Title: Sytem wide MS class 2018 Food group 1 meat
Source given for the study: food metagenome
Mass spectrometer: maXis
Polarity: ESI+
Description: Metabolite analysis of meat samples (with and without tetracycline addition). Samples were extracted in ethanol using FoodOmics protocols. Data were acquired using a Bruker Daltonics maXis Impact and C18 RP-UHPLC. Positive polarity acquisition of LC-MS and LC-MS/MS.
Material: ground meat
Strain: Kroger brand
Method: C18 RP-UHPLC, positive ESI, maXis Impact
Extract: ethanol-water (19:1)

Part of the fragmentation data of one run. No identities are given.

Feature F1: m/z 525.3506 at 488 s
Abundant [over 30%]: 525.3500
Low abundance [up to 10%]: 184.0730

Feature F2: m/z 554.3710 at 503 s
Abundant [over 30%]: 554.3718
Low abundance [up to 10%]: 299.1955	184.0753

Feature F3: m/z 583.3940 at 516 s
Abundant [over 30%]: 583.3940

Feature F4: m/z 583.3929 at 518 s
Abundant [over 30%]: 583.3934

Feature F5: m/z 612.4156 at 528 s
Abundant [over 30%]: 612.4148
Low abundance [up to 10%]: 566.2560

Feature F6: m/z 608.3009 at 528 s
Abundant [over 30%]: 565.2473	608.2997	200.9527	562.3170	566.2542

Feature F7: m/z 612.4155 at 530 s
Abundant [over 30%]: 612.4144
Low abundance [up to 10%]: 128.9536

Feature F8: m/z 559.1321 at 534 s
Abundant [over 30%]: 559.1323
Low abundance [up to 10%]: 559.4185

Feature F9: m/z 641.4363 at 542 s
Abundant [over 30%]: 641.4357

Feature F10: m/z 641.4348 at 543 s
Abundant [over 30%]: 641.4342
Low abundance [up to 10%]: 641.3170

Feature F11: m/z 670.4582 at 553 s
Abundant [over 30%]: 670.4561	670.9572

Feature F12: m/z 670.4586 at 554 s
Abundant [over 30%]: 670.4583
Low abundance [up to 10%]: 670.3690
